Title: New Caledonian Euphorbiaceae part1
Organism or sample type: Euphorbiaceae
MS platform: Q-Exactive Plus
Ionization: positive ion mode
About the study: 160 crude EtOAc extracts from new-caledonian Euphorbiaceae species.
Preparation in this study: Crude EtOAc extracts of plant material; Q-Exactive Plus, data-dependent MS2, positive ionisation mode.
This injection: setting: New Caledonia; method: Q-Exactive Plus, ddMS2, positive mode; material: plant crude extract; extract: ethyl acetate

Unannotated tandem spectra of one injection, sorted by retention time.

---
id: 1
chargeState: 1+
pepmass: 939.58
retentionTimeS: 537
Mz: [572.261,573.265,600.254,538.253,571.256,537.251,556.264,599.250,574.269,555.261]
relInt: [100,77,52,44,38,28,28,28,19,18]

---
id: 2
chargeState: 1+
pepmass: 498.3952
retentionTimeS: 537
Mz: [163.039,498.393,274.216,480.384,466.368,216.174,107.086,147.044,95.086,81.070]
relInt: [100,75,47,34,32,29,27,27,26,25]

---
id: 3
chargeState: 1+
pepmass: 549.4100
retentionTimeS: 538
Mz: [119.086,145.101,121.101,107.086,93.070,105.070,131.085,133.101,81.070,95.086]
relInt: [100,83,80,71,65,61,54,52,45,45]

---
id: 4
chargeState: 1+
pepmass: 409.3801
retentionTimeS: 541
Mz: [95.085,109.101,81.070,69.070,123.116,121.101,107.085,83.085,137.132,135.116]
relInt: [100,88,80,62,56,51,45,43,41,40]

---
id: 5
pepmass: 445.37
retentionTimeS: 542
Mz: [165.091,69.070,57.071,83.086,71.086,97.101,95.086,139.075,81.070,137.060]
relInt: [100,65,51,50,42,37,33,31,28,27]

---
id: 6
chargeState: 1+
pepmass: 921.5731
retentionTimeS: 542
Mz: [565.244,593.239,625.265,583.255,537.250,549.250,566.248,643.275,519.239,594.242]
relInt: [100,55,40,28,26,25,20,18,16,12]

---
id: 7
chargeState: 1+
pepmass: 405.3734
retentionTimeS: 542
Mz: [139.076,181.123,195.138,405.373,209.154,167.107,57.071,71.086,223.170,151.112]
relInt: [100,81,73,59,54,48,44,41,35,35]

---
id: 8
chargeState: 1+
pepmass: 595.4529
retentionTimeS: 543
Mz: [145.101,119.086,97.065,121.101,105.070,157.101,107.086,133.101,93.070,109.101]
relInt: [100,84,69,67,62,57,51,50,47,39]

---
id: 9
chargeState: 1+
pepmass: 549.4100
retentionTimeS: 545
Mz: [121.102,119.086,145.102,105.071,133.102,93.071,107.086,157.102,81.071,131.086]
relInt: [100,67,52,51,45,43,40,37,34,28]

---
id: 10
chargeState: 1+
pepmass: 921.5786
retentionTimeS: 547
Mz: [565.246,583.256,643.278,625.267,537.251,593.241,555.265,584.263,582.248,549.252]
relInt: [100,96,93,66,63,56,32,30,24,23]

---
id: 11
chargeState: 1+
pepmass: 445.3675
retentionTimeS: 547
Mz: [139.076,69.071,57.071,83.086,97.102,95.086,71.086,81.071,165.091,109.102]
relInt: [100,89,68,68,50,48,48,46,44,30]

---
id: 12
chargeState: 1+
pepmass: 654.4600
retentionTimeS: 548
Mz: [145.101,119.086,133.101,121.101,107.086,105.070,159.117,173.132,157.101,131.085]
relInt: [100,96,76,58,56,53,53,53,53,48]

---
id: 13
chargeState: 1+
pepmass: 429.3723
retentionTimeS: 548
Mz: [165.091,57.071,163.112,177.091,191.106,71.086,205.122,149.096,85.102,95.086]
relInt: [100,20,18,16,15,15,12,11,8,7]

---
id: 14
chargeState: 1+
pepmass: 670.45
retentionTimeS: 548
Mz: [145.101,119.086,121.101,133.101,105.070,149.096,107.086,93.070,81.070,157.101]
relInt: [100,94,89,76,67,66,61,59,56,55]

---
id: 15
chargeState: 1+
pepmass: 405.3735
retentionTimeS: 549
Mz: [139.076,181.123,195.138,209.154,57.071,405.374,167.107,71.086,151.112,223.169]
relInt: [100,76,69,53,51,50,50,37,33,32]

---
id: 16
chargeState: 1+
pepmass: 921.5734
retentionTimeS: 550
Mz: [643.276,583.255,565.245,625.266,537.251,593.240,555.264,584.261,509.218,549.250]
relInt: [100,99,90,67,65,56,37,35,27,27]

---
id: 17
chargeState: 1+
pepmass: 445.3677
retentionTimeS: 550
Mz: [69.071,165.091,139.075,57.071,83.086,151.076,81.070,71.086,95.086,97.102]
relInt: [100,87,86,78,72,65,59,55,55,51]

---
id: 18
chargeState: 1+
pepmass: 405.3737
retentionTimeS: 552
Mz: [139.075,93.070,153.091,405.373,95.086,167.107,111.081,181.122,195.138,57.071]
relInt: [100,54,45,40,40,38,36,33,28,27]

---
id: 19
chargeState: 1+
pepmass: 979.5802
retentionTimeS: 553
Mz: [614.273,613.266,641.261,579.260,597.271,623.250,541.245,537.251,642.266,615.277]
relInt: [100,94,71,62,37,24,19,15,15,14]

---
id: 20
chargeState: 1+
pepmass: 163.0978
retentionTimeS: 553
Mz: [122.071,54.035,163.098,81.045,136.087,107.086,95.061,121.064,140.082,97.076]
relInt: [100,90,86,60,58,11,10,10,7,6]

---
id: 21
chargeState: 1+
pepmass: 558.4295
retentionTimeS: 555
Mz: [558.430,130.065,292.133,291.124,290.117,165.091,276.101,293.137,151.075,109.102]
relInt: [100,26,14,4,3,3,1,1,1,1]

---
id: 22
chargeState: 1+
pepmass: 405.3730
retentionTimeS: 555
Mz: [139.075,93.070,153.091,95.086,111.081,405.373,167.107,181.122,71.086,57.071]
relInt: [100,47,45,39,36,33,31,29,26,24]

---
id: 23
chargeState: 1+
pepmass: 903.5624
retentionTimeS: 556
Mz: [538.257,537.249,565.243,503.244,521.255,547.234,493.261,566.247,539.262,607.254]
relInt: [100,98,80,70,40,23,20,18,16,16]

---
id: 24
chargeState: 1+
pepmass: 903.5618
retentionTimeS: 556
Mz: [538.256,537.250,565.244,503.245,539.261,521.255,504.248,566.248,522.258,547.235]
relInt: [100,64,50,48,41,31,28,28,18,16]

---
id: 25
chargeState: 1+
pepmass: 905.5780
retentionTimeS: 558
Mz: [627.281,567.260,626.273,538.254,539.260,628.284,595.254,568.263,566.248,504.247]
relInt: [100,97,30,25,21,21,20,19,15,13]

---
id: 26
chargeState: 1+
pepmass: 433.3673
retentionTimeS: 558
Mz: [167.070,69.070,57.071,151.075,83.086,71.086,97.102,111.117,85.102,55.055]
relInt: [100,52,44,44,40,33,32,20,17,17]

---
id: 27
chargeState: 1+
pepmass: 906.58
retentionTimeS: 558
Mz: [627.280,567.260,628.284,568.263,626.273,595.255,596.259,493.222,494.226,629.288]
relInt: [100,93,55,51,24,18,13,7,7,7]

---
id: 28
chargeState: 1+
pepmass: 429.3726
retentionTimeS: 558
Mz: [165.091,57.071,163.112,71.086,191.106,177.091,149.096,205.122,85.102,95.086]
relInt: [100,19,18,16,15,14,13,12,10,7]

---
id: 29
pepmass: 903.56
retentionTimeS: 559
Mz: [538.258,565.244,503.245,537.250,521.256,504.247,547.235,566.247,539.263,625.266]
relInt: [100,89,88,87,42,23,22,21,18,16]

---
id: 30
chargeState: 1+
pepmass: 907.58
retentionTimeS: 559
Mz: [628.284,568.264,627.280,567.260,629.288,569.267,596.259,626.273,595.255,494.228]
relInt: [100,93,67,52,31,27,20,11,10,8]
